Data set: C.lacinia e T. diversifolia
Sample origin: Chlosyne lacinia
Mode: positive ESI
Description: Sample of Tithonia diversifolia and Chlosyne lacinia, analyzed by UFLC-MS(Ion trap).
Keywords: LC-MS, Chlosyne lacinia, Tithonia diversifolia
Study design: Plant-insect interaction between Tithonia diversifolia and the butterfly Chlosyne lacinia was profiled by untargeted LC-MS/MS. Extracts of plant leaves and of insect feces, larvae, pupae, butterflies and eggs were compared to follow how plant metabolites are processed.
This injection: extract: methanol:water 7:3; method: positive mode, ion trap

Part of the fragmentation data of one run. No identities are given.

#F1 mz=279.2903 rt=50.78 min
149.160 (100.00)
204.212 (5.14)
205.109 (56.54)
219.140 (76.61)
255.985 (4.02)

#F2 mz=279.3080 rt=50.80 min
149.098 (100.00)
201.105 (12.71)
205.122 (41.41)
219.111 (62.01)

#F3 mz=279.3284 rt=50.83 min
149.122 (60.35)
201.076 (17.61)
205.137 (24.84)
219.107 (100.00)

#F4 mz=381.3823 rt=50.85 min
117.148 (6.90)
133.061 (12.94)
137.117 (5.75)
145.130 (13.78)
157.204 (9.80)
163.176 (28.74)
169.176 (31.32)
173.170 (8.01)
179.149 (25.54)
181.116 (20.51)
184.144 (11.32)
187.221 (17.13)
197.197 (68.95)
199.118 (15.64)
201.157 (23.74)
203.184 (13.61)
205.178 (9.16)
207.054 (9.99)
215.193 (54.88)
217.203 (10.00)
219.211 (6.38)
225.121 (25.83)
227.179 (4.57)
229.283 (7.75)
231.117 (10.34)
243.170 (100.00)
247.158 (12.92)
261.182 (72.07)
275.152 (60.99)
279.106 (16.30)
293.177 (17.37)
311.242 (8.49)
321.920 (7.89)
363.139 (7.09)
363.992 (5.87)
370.992 (7.36)

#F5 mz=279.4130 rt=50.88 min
149.123 (100.00)
167.144 (4.21)
201.126 (9.80)
205.084 (53.86)
219.127 (64.31)
223.129 (6.32)
255.992 (4.40)
261.273 (5.98)

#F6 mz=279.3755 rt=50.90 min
149.129 (100.00)
201.112 (9.48)
205.145 (48.61)
219.129 (78.47)
255.972 (4.57)

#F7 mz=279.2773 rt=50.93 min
149.145 (100.00)
201.131 (11.54)
205.108 (46.24)
219.151 (72.61)
223.017 (4.86)

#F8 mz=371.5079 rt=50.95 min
129.170 (100.00)
147.163 (58.40)
241.242 (20.90)
259.264 (54.88)
343.009 (7.57)
355.173 (9.74)

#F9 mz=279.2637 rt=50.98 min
149.108 (92.53)
205.098 (61.62)
219.132 (100.00)
223.086 (4.87)

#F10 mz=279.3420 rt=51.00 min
149.131 (100.00)
201.148 (9.16)
205.155 (36.94)
219.113 (60.25)
261.086 (4.02)
263.211 (4.42)

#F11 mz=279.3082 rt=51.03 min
149.104 (100.00)
191.129 (5.06)
205.117 (62.50)
219.112 (74.12)

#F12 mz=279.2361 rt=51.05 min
149.126 (100.00)
201.153 (6.02)
205.148 (43.19)
219.141 (55.81)
261.134 (5.19)

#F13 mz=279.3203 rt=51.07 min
149.129 (100.00)
167.211 (4.47)
201.073 (4.39)
205.097 (31.93)
219.106 (69.78)
223.190 (5.79)

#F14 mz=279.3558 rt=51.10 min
149.109 (100.00)
189.148 (4.05)
201.100 (11.59)
205.128 (83.89)
219.136 (81.20)
223.106 (8.89)
235.211 (8.20)

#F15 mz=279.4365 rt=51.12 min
105.108 (4.97)
149.136 (98.19)
201.108 (5.76)
203.932 (5.93)
205.142 (65.48)
219.114 (100.00)
224.243 (4.18)

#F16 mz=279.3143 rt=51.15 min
149.114 (100.00)
191.040 (4.89)
201.100 (15.82)
205.172 (47.73)
219.114 (79.64)
243.148 (6.88)

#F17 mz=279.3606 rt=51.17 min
149.122 (100.00)
201.119 (9.80)
205.159 (39.94)
219.161 (91.94)
223.207 (5.15)

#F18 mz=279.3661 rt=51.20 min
149.152 (100.00)
191.140 (5.09)
201.191 (12.30)
205.116 (50.63)
219.107 (65.77)
221.211 (4.65)
238.273 (5.83)

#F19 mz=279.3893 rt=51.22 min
149.129 (100.00)
191.150 (8.26)
201.081 (10.98)
205.138 (57.28)
219.113 (65.28)

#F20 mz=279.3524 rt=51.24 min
149.130 (100.00)
201.156 (8.24)
205.177 (50.59)
219.126 (88.48)

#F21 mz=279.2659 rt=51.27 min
149.096 (100.00)
201.026 (9.69)
205.061 (44.43)
219.115 (29.69)

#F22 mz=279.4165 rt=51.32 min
149.123 (100.00)
191.231 (9.01)
201.119 (5.13)
205.159 (51.95)
219.106 (77.44)

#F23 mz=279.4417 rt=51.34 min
149.116 (91.60)
201.114 (13.31)
205.131 (89.01)
215.179 (5.09)
219.127 (100.00)
223.159 (8.03)
233.179 (8.97)

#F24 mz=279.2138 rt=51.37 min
149.130 (100.00)
201.120 (10.00)
205.111 (32.01)
219.108 (34.55)
223.143 (5.28)

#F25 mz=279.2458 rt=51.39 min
149.095 (100.00)
205.129 (44.87)
219.124 (58.50)

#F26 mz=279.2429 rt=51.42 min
149.099 (100.00)
201.122 (18.93)
205.142 (37.65)
219.130 (76.66)
243.211 (4.31)

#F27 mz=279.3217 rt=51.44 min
149.134 (100.00)
201.132 (13.48)
205.125 (37.82)
219.141 (70.21)
243.184 (4.54)
261.308 (4.61)

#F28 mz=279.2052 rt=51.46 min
149.122 (100.00)
201.151 (7.10)
205.152 (50.29)
219.109 (34.40)

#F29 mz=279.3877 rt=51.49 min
149.135 (100.00)
173.086 (5.05)
201.060 (4.78)
204.782 (5.56)
205.162 (41.31)
219.123 (39.97)
261.229 (5.57)

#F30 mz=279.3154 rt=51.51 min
149.128 (100.00)
201.030 (6.48)
205.124 (38.94)
219.146 (47.58)
223.141 (5.01)
233.068 (4.37)

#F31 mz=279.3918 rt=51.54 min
149.109 (100.00)
201.146 (9.80)
205.120 (44.24)
219.137 (60.40)

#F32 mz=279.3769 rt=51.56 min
149.116 (100.00)
201.161 (12.20)
205.094 (39.99)
219.124 (79.74)

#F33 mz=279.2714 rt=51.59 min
149.133 (100.00)
201.058 (8.75)
205.095 (37.77)
219.138 (46.88)

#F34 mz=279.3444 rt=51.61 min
149.104 (100.00)
150.086 (4.32)
201.109 (19.64)
205.124 (74.76)
219.108 (86.96)

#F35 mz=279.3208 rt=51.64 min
149.096 (100.00)
201.145 (11.70)
205.167 (30.00)
219.115 (42.04)
221.180 (4.31)
223.179 (6.38)

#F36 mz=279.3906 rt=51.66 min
149.120 (100.00)
201.134 (5.98)
205.132 (36.43)
219.136 (96.34)

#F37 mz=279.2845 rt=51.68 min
149.119 (100.00)
201.124 (9.96)
205.094 (33.25)
219.109 (46.46)

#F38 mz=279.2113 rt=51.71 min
149.100 (100.00)
201.203 (7.07)
205.141 (42.85)
219.140 (48.07)

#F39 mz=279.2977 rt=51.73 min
149.124 (100.00)
201.186 (14.17)
205.162 (38.87)
219.157 (59.08)
223.242 (6.39)
261.234 (5.82)

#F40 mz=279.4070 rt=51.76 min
149.114 (100.00)
201.094 (12.21)
205.125 (66.36)
219.142 (59.86)
223.232 (7.11)
269.336 (5.55)
